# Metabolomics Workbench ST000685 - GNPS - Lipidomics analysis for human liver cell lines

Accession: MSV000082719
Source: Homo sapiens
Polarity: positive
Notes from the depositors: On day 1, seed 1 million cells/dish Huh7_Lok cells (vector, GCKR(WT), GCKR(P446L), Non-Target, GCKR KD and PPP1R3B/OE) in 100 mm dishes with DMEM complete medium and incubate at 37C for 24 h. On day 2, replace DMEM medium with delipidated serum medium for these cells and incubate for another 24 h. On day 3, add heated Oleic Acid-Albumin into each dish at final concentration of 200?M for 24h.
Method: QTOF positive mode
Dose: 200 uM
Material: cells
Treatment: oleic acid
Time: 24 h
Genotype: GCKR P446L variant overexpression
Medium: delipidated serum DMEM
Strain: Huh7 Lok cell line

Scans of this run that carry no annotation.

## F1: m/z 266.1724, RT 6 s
{"mz": [57.076, 88.113, 98.974, 115.081, 121.028, 122.032, 128.958, 136.051, 137.059, 149.022, 149.036, 150.025, 164.954, 165.001, 167.156, 199.023, 206.089, 224.986, 225.080, 249.163, 249.218, 266.172],
 "h": [27, 8, 20, 6, 44, 16, 13, 10, 17, 201, 31, 256, 24, 58, 8, 12, 44, 26, 18, 14, 9, 999]}

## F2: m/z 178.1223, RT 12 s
{"mz": [58.066, 65.039, 88.019, 91.053, 119.046, 135.092, 159.969, 161.089],
 "h": [178, 102, 36, 999, 625, 70, 28, 28]}

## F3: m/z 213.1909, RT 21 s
{"mz": [83.050, 88.112, 125.057, 125.092, 127.085, 135.079, 139.074, 149.094, 152.066, 153.053, 153.088, 154.121, 159.117, 167.069, 167.103, 177.094, 181.083, 195.071, 195.102, 195.135, 196.122, 213.189],
 "h": [32, 999, 39, 31, 70, 60, 45, 38, 34, 47, 107, 69, 44, 49, 49, 42, 47, 68, 75, 53, 73, 89]}

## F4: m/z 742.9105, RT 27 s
{"mz": [136.939, 218.942, 234.917, 284.971, 292.876, 300.946, 308.849, 316.920, 382.949, 398.923, 448.811, 464.786, 464.953, 480.927, 546.788, 546.956, 562.763, 562.930, 578.904, 644.768, 644.933, 742.912],
 "h": [238, 312, 140, 134, 283, 679, 90, 494, 162, 220, 94, 140, 403, 540, 161, 157, 152, 796, 437, 155, 262, 999]}

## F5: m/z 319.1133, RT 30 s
{"mz": [94.930, 122.924, 136.940, 137.947, 138.938, 160.900, 176.874, 178.872, 218.942, 220.901, 220.942, 234.919, 236.914, 236.942, 274.910, 319.114],
 "h": [179, 49, 662, 32, 999, 114, 64, 24, 238, 42, 452, 30, 236, 69, 95, 667]}

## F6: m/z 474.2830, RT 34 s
{"mz": [59.063, 88.078, 88.113, 376.936, 398.240, 414.206, 415.211, 474.282],
 "h": [64, 17, 712, 16, 25, 180, 30, 999]}

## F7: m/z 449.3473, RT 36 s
{"mz": [74.098, 133.064, 376.259, 393.085, 432.210, 449.348],
 "h": [205, 6, 100, 6, 9, 999]}

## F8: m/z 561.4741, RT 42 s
{"mz": [71.090, 85.105, 119.087, 130.091, 169.195, 186.162, 186.221, 186.240, 317.971, 337.105, 376.258, 419.911, 501.145, 526.895, 544.354, 559.660, 561.471],
 "h": [8, 17, 9, 5, 33, 8, 87, 11, 8, 20, 119, 6, 13, 32, 11, 29, 999]}

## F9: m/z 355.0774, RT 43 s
{"mz": [96.927, 112.897, 114.891, 149.058, 152.059, 165.065, 179.146, 181.100, 221.114, 235.128, 294.927, 294.944, 337.288, 355.078],
 "h": [5, 11, 22, 13, 19, 7, 7, 14, 31, 16, 27, 27, 38, 999]}

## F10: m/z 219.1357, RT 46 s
{"mz": [71.050, 98.975, 107.048, 116.984, 121.027, 121.065, 131.047, 132.058, 135.080, 136.939, 145.064, 145.102, 147.079, 149.060, 149.095, 158.995, 159.032, 173.095, 177.041, 201.126, 203.141, 219.137],
 "h": [48, 999, 117, 55, 99, 87, 54, 48, 115, 368, 77, 49, 67, 99, 174, 142, 218, 67, 132, 138, 73, 503]}

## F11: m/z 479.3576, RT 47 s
{"mz": [88.112, 102.126, 374.244, 392.253, 396.936, 419.129, 419.207, 447.304, 477.805, 479.357],
 "h": [227, 10, 18, 36, 11, 7, 15, 7, 7, 999]}

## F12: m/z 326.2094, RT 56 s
{"mz": [59.053, 81.072, 88.113, 98.985, 116.060, 173.095, 175.002, 201.126, 244.903, 285.170, 291.233, 291.259, 309.208, 309.222, 326.209],
 "h": [32, 32, 50, 12, 38, 93, 16, 84, 19, 50, 20, 121, 104, 83, 999]}

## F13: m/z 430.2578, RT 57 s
{"mz": [88.112, 311.294, 430.258],
 "h": [999, 53, 320]}

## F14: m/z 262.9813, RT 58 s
{"mz": [83.000, 101.009, 104.992, 132.139, 136.974, 143.054, 147.094, 161.063, 161.096, 161.104, 180.976, 202.076, 203.108, 203.132, 204.933, 217.121, 219.093, 220.153, 220.970, 245.192, 245.225, 262.980],
 "h": [26, 109, 626, 21, 30, 66, 53, 52, 28, 21, 109, 34, 148, 48, 28, 21, 21, 22, 36, 26, 66, 999]}

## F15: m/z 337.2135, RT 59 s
{"mz": [59.062, 96.920, 144.061, 144.928, 172.949, 175.150, 193.061, 193.119, 215.107, 216.944, 216.961, 221.110, 234.961, 249.217, 254.064, 254.910, 276.905, 277.004, 278.956, 319.224, 319.264, 337.212],
 "h": [273, 46, 22, 45, 25, 31, 26, 23, 27, 72, 28, 61, 68, 22, 30, 26, 23, 27, 47, 100, 59, 999]}

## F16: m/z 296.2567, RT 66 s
{"mz": [93.034, 121.027, 149.023, 166.008, 205.084, 240.083, 279.134, 279.157, 279.179, 279.227, 296.255],
 "h": [30, 36, 999, 35, 134, 33, 23, 205, 32, 78, 760]}

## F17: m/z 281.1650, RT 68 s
{"mz": [57.072, 121.028, 122.032, 123.036, 149.022, 150.026, 151.027, 205.082, 206.089, 207.090, 225.103, 281.164],
 "h": [47, 46, 22, 42, 582, 813, 999, 37, 54, 186, 30, 247]}

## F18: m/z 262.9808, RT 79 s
{"mz": [82.997, 101.009, 104.992, 105.015, 132.137, 143.054, 161.030, 161.068, 162.003, 175.147, 180.956, 180.977, 203.035, 203.077, 203.112, 220.971, 262.981],
 "h": [52, 43, 754, 17, 52, 80, 50, 85, 36, 23, 31, 130, 24, 49, 49, 44, 999]}

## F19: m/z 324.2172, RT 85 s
{"mz": [81.072, 92.025, 97.064, 149.022, 205.083, 263.982, 279.163, 289.197, 307.201, 307.255, 307.274, 324.220],
 "h": [40, 32, 22, 737, 195, 54, 473, 133, 39, 39, 78, 999]}

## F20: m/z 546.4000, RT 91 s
{"mz": [89.061, 121.064, 124.999, 133.085, 147.080, 165.090, 177.111, 184.072, 191.103, 209.117, 247.204, 273.219, 291.231, 335.258, 403.232, 426.160, 444.169, 528.341, 528.728, 529.372, 544.641, 546.399],
 "h": [24, 20, 12, 58, 17, 25, 25, 432, 11, 15, 45, 12, 72, 18, 80, 13, 15, 25, 20, 373, 16, 999]}

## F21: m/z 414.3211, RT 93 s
{"mz": [59.069, 85.103, 88.112, 89.058, 121.065, 133.086, 147.083, 165.091, 183.106, 209.118, 247.203, 271.153, 291.230, 293.177, 294.180, 301.136, 354.199, 361.303, 361.337, 376.316, 397.296, 414.325],
 "h": [29, 38, 237, 74, 188, 97, 25, 157, 24, 26, 58, 840, 38, 93, 154, 38, 31, 34, 25, 92, 999, 747]}

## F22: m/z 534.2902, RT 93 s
{"mz": [86.096, 104.108, 105.069, 162.955, 162.965, 184.075, 193.090, 249.115, 293.106, 301.146, 369.166, 452.169, 452.205, 475.224, 478.257, 489.228, 532.564, 534.296],
 "h": [7, 45, 24, 32, 5, 8, 7, 10, 8, 9, 13, 8, 10, 197, 13, 69, 8, 999]}

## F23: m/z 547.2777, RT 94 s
{"mz": [59.063, 89.059, 119.086, 125.000, 133.083, 184.072, 185.075, 209.121, 291.231, 292.243, 293.181, 404.239, 408.875, 427.174, 465.147, 487.163, 487.237, 530.378, 547.281],
 "h": [174, 47, 201, 95, 22, 999, 256, 21, 53, 50, 97, 49, 39, 40, 21, 32, 21, 252, 789]}

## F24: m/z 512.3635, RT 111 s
{"mz": [86.098, 125.000, 184.072, 185.075, 186.077, 327.198, 327.290, 329.300, 452.178, 494.353, 495.387, 512.361],
 "h": [7, 16, 339, 184, 134, 8, 13, 8, 17, 38, 16, 999]}

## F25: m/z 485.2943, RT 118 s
{"mz": [91.052, 133.101, 149.101, 327.225, 351.186, 425.167, 485.288],
 "h": [31, 878, 19, 33, 35, 28, 999]}

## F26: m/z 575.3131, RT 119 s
{"mz": [59.063, 104.106, 104.116, 149.021, 205.085, 209.111, 279.161, 280.154, 297.240, 301.139, 401.196, 411.308, 412.308, 428.303, 458.295, 575.312],
 "h": [97, 12, 12, 22, 36, 16, 57, 13, 126, 13, 23, 51, 8, 16, 32, 999]}

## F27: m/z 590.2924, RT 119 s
{"mz": [104.108, 146.980, 327.288, 473.264, 532.337, 590.294],
 "h": [66, 21, 26, 599, 967, 999]}

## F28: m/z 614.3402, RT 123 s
{"mz": [104.108, 327.288, 451.219, 473.263, 511.225, 532.337, 554.317, 597.460, 614.336],
 "h": [142, 23, 280, 489, 30, 999, 114, 52, 694]}

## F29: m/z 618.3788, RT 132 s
{"mz": [88.113, 228.276, 340.257, 362.224, 427.302, 443.367, 454.185, 455.354, 477.358, 498.253, 533.338, 536.190, 545.339, 557.453, 558.155, 558.444, 576.452, 577.413, 583.415, 600.085, 600.369, 618.377],
 "h": [219, 15, 10, 13, 29, 12, 21, 29, 154, 12, 61, 45, 13, 39, 20, 272, 146, 40, 43, 14, 14, 999]}

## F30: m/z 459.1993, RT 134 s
{"mz": [104.991, 279.214, 296.196, 297.227, 298.194, 301.140, 301.211, 321.231, 333.254, 339.238, 339.271, 357.251, 357.283, 358.224, 377.198, 399.153, 399.291, 399.326, 417.188, 417.309, 441.328, 459.200],
 "h": [38, 88, 12, 48, 10, 90, 218, 12, 8, 24, 31, 28, 21, 9, 35, 9, 28, 14, 10, 16, 8, 999]}

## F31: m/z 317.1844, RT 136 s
{"mz": [98.976, 149.064, 256.963, 257.222, 299.315, 317.185],
 "h": [58, 35, 289, 93, 176, 999]}

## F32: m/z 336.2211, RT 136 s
{"mz": [133.086, 268.266, 295.193, 313.203, 318.292, 319.300, 331.211, 336.221],
 "h": [28, 59, 999, 402, 29, 119, 81, 123]}

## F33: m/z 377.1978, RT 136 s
{"mz": [217.049, 235.062, 256.964, 274.975, 294.240, 295.194, 313.204, 317.019, 317.190, 321.062, 331.217, 335.192, 336.221, 377.198],
 "h": [25, 46, 405, 121, 26, 999, 367, 27, 47, 41, 139, 35, 49, 583]}

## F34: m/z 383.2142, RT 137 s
{"mz": [81.069, 119.087, 147.112, 203.021, 237.189, 301.140, 301.211, 322.990, 351.307, 383.212],
 "h": [23, 21, 23, 27, 39, 667, 999, 46, 77, 764]}

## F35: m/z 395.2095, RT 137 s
{"mz": [58.064, 109.098, 133.090, 139.003, 156.973, 173.009, 195.120, 196.123, 199.029, 247.079, 256.261, 282.284, 295.191, 313.164, 313.175, 335.176, 335.252, 354.191, 363.285, 377.118, 377.303],
 "h": [76, 52, 115, 59, 125, 394, 508, 210, 211, 157, 160, 335, 257, 435, 88, 366, 822, 470, 999, 194, 97]}

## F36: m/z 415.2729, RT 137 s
{"mz": [119.085, 225.113, 256.960, 295.194, 313.206, 331.219, 355.216, 355.253, 373.228, 373.260],
 "h": [27, 21, 34, 999, 469, 79, 195, 79, 40, 23]}

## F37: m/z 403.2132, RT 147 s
{"mz": [244.870, 321.208, 339.219, 343.200, 357.230, 362.236, 384.947, 403.213],
 "h": [23, 822, 250, 200, 18, 72, 62, 999]}

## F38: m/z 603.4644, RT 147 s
{"mz": [321.209, 339.220, 603.465],
 "h": [999, 306, 935]}

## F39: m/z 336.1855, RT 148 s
{"mz": [109.102, 149.027, 150.026, 152.034, 190.023, 238.076, 247.195, 278.238, 280.192, 295.281, 319.295, 334.167, 334.182, 336.182],
 "h": [35, 69, 76, 14, 47, 35, 71, 75, 38, 19, 212, 21, 83, 999]}

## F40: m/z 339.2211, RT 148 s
{"mz": [110.976, 114.962, 123.116, 167.036, 256.962, 320.260, 320.869, 321.209, 321.237, 339.220],
 "h": [23, 34, 24, 21, 77, 29, 29, 999, 72, 388]}

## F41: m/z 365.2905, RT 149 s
{"mz": [185.041, 203.051, 205.180, 233.209, 303.217, 305.231, 305.272, 320.293, 323.238, 324.206, 324.224, 333.276, 341.250, 346.943],
 "h": [253, 846, 55, 44, 25, 999, 33, 77, 312, 120, 163, 70, 88, 71]}

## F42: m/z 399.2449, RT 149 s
{"mz": [71.085, 129.052, 185.132, 199.071, 212.877, 240.876, 269.193, 273.258, 274.976, 299.162, 299.181, 310.281, 321.204, 321.217, 338.966, 339.285, 353.318, 358.251, 363.304, 380.949, 381.299, 399.250],
 "h": [23, 62, 25, 155, 80, 372, 90, 91, 61, 206, 32, 419, 66, 33, 51, 34, 52, 139, 70, 999, 340, 853]}

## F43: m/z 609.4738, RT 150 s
{"mz": [321.209, 326.212, 327.227, 609.473],
 "h": [65, 10, 301, 999]}

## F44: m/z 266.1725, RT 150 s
{"mz": [57.075, 121.033, 149.022, 150.026, 165.000, 205.082, 206.109, 231.123, 249.179, 266.172],
 "h": [12, 18, 401, 430, 31, 12, 117, 49, 102, 999]}

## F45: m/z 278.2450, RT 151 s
{"mz": [149.023, 205.086, 261.239, 278.244],
 "h": [999, 217, 39, 222]}

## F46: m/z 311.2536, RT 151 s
{"mz": [73.079, 251.044, 281.295, 282.279, 293.266, 293.292, 311.252],
 "h": [20, 25, 32, 999, 22, 38, 342]}

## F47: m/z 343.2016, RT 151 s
{"mz": [55.060, 105.034, 163.075, 233.218, 240.226, 260.953, 265.252, 302.143, 325.202, 327.078, 343.200],
 "h": [17, 138, 327, 53, 71, 56, 56, 742, 21, 62, 999]}

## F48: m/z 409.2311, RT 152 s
{"mz": [321.213, 327.226, 391.321, 409.230],
 "h": [30, 999, 22, 610]}

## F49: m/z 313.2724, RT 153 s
{"mz": [57.071, 71.089, 91.055, 95.083, 123.122, 149.022, 151.152, 173.099, 193.102, 205.085, 239.070, 245.227, 253.207, 271.231, 284.285, 299.260, 313.273],
 "h": [28, 39, 999, 32, 49, 873, 54, 22, 30, 216, 25, 34, 35, 63, 28, 47, 722]}

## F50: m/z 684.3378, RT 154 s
{"mz": [526.184, 583.243, 638.303, 639.309, 643.311, 661.321],
 "h": [31, 119, 27, 193, 999, 747]}

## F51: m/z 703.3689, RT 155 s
{"mz": [643.313, 659.285, 659.425, 661.320, 662.295, 703.369],
 "h": [999, 199, 32, 923, 918, 79]}

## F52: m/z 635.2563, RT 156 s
{"mz": [133.085, 494.384, 494.395, 617.389],
 "h": [61, 353, 999, 394]}

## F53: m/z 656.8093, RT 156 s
{"mz": [393.086, 525.177, 526.182, 527.183, 528.186, 581.240, 582.244, 583.246, 584.249, 637.304, 638.305, 639.310, 640.312, 648.292, 648.797, 654.330, 656.808],
 "h": [21, 96, 26, 31, 25, 383, 85, 136, 208, 999, 182, 227, 610, 24, 21, 122, 198]}

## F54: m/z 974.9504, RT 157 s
{"mz": [525.177, 581.241, 637.304, 638.307, 654.331, 655.334, 659.286, 660.290, 966.442, 966.948, 974.955],
 "h": [23, 154, 999, 202, 154, 26, 767, 109, 30, 20, 675]}

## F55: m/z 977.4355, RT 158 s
{"mz": [659.286, 659.787, 660.289, 977.435],
 "h": [999, 24, 159, 683]}

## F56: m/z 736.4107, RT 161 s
{"mz": [83.087, 100.112, 581.240, 637.301, 656.277, 659.285, 660.286, 665.281, 676.261, 706.258, 706.765, 714.264, 714.766, 736.407],
 "h": [6, 114, 10, 22, 76, 8, 7, 59, 10, 13, 6, 14, 9, 999]}

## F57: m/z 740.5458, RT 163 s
{"mz": [102.127, 103.131, 133.085, 177.112, 309.278, 353.305, 441.357, 583.253, 639.311, 659.285, 723.524, 738.174, 740.551],
 "h": [17, 8, 15, 9, 390, 14, 12, 10, 13, 34, 123, 8, 999]}

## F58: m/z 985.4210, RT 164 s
{"mz": [309.287, 348.996, 349.271, 349.289, 637.301, 659.285, 660.290, 675.258, 676.267, 925.870, 941.457, 985.416],
 "h": [37, 56, 83, 77, 23, 999, 172, 758, 135, 37, 28, 734]}

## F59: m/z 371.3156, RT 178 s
{"mz": [59.051, 59.064, 71.088, 73.047, 101.059, 111.043, 129.055, 147.065, 241.179, 250.966, 259.188, 266.998, 268.972, 271.938, 281.051, 285.012, 310.308, 326.000, 353.310, 354.305, 355.069, 371.313],
 "h": [43, 220, 57, 225, 102, 196, 852, 303, 169, 121, 150, 705, 132, 56, 151, 202, 199, 56, 331, 80, 999, 731]}

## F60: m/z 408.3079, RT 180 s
{"mz": [81.018, 94.026, 136.073, 150.087, 164.102, 178.119, 192.135, 195.121, 206.150, 220.167, 221.174, 222.180, 236.161, 248.162, 249.167, 250.177, 266.171, 278.204, 362.302, 391.343, 406.292, 408.308],
 "h": [135, 51, 45, 48, 58, 84, 59, 63, 94, 63, 680, 48, 38, 64, 31, 999, 374, 32, 239, 49, 189, 758]}

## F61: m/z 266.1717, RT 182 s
{"mz": [75.048, 101.060, 107.967, 121.013, 149.023, 150.026, 165.003, 224.137, 231.122, 266.173],
 "h": [16, 14, 19, 10, 223, 218, 48, 14, 7, 999]}

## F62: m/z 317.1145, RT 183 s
{"mz": [98.975, 128.953, 149.055, 149.068, 154.934, 214.954, 256.962, 274.970, 317.113],
 "h": [133, 57, 20, 82, 21, 73, 704, 269, 999]}

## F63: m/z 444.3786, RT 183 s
{"mz": [59.062, 311.294, 444.380],
 "h": [999, 154, 752]}
